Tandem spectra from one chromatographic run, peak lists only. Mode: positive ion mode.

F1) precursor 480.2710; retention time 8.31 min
strong (>30%): 89.0624 103.0564 105.0679 116.0424 121.0643 133.0870 147.0824 165.0901 264.0762 294.1133 334.2654 388.1466 393.3059 421.2914 423.2769 434.3998 439.1630 440.2903 462.2888 463.2505 463.3162 480.2690

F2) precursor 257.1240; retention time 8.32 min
strong (>30%): 227.1054 227.1153 242.1321
medium (5-30%): 93.0710 171.1077 214.1388 228.1082
weak (<5%): 109.1013 131.0840 141.0688 156.0887 158.0605 171.1191 172.1063 199.1068 199.1159 200.1252 212.0907 214.1673 215.1126 228.1217 240.1996

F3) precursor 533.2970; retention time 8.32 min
strong (>30%): 116.0336 221.8804 251.0430 263.1721 264.1543 275.2094 287.1376 319.1621 335.2635 422.2525 445.2527 445.2947 455.2624 461.2846 471.3111 473.2969 474.2510 480.2971 487.3162 487.3499 493.2617 515.2540

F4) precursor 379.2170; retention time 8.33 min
strong (>30%): 291.2350 339.1584 361.2332
medium (5-30%): 81.0713 100.1100 111.0074 123.0571 179.1115 207.1360 223.1173 257.1556 299.2494 301.1961 318.2562 320.2437 321.1927 321.2047 321.2375 333.2416 362.2322 362.2524 362.3526

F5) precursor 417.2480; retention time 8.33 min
strong (>30%): 101.0669 149.0245 237.0899 272.1540 281.0820 281.0919 355.2536 359.2190 377.2296 399.2667
medium (5-30%): 112.1157 121.1057 179.0759 245.1453 277.1429 277.1803 279.1786 281.0727 315.2098 357.2197 399.2214 401.3382

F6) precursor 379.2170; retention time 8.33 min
strong (>30%): 333.2461 339.1447 339.1596 361.2399 361.2519 362.2458
medium (5-30%): 91.0595 97.1031 123.1140 135.1194 160.0772 177.1529 191.1437 197.0282 215.1888 232.1901 249.1839 264.0751 277.1901 291.2327 317.2514 321.2051

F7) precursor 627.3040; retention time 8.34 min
strong (>30%): 157.0537 453.1686 569.1664 627.3012
medium (5-30%): 157.0461 189.0486 207.0663 215.0919 221.1285 247.0865 247.0993 247.1131 266.1166 273.1491 277.0739 335.1174 460.7828 481.3777 489.3062 516.3156 566.0013 570.1686

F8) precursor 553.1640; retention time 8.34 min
strong (>30%): 111.0484 125.0606 135.0796 184.0772 271.1412 281.0787 375.1204 455.1776 509.1967 510.1969 535.2350
medium (5-30%): 85.0652 223.1285 254.1084 271.2986 309.1559 334.1562 349.6743 392.2547 465.3580 513.1205 535.3453

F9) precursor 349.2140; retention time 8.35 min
strong (>30%): 331.2390
medium (5-30%): 149.0694 149.0787 203.1595 204.1657 205.1350 233.1661 303.2431 313.2264 332.2430
weak (<5%): 93.0732 122.0866 123.0844 129.0678 134.0882 134.1068 147.1209 178.1506 205.1718 250.1432 277.1772 331.1917

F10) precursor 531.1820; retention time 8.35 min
strong (>30%): 281.0811 375.1220 419.1499
medium (5-30%): 121.0606 135.0805 214.1383 217.1367 220.0264 223.0988 229.0574 282.0846 331.1369 375.1383 376.1212 379.7462 391.2374 420.1532 431.3091 473.3041 473.9064 487.3031 514.3555

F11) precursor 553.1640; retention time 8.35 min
strong (>30%): 147.1227 151.1180 215.1413 229.0556 289.9890 295.1393 297.1044 344.7033 353.2190 353.7021 357.1949 375.1286 375.1891 377.1415 419.1669 467.1897 498.2377 509.2209 512.2753 535.3131 535.3517 536.2711

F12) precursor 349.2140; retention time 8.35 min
strong (>30%): 331.2383
medium (5-30%): 128.0687 149.0718 190.1608 204.1641 205.1302 206.1337 221.1624 233.1735 234.1694 235.1422 303.2408 304.2475 332.2380 332.2530
weak (<5%): 95.0833 122.0893 135.1204 166.0940 176.1313 178.1538 189.1411

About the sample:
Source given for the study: cover crops
Preparation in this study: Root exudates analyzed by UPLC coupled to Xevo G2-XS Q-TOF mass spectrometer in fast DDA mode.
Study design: Root exudates of about 19 cover crop species were profiled by untapped LC-MS/MS in data-dependent acquisition mode. Each species has about three replicates, alongside pooled QC and blank samples. The design supports comparing exudate profiles between species.
Material: root exudate
Project: CoverCrop RootExudates LCMS/MS DDA
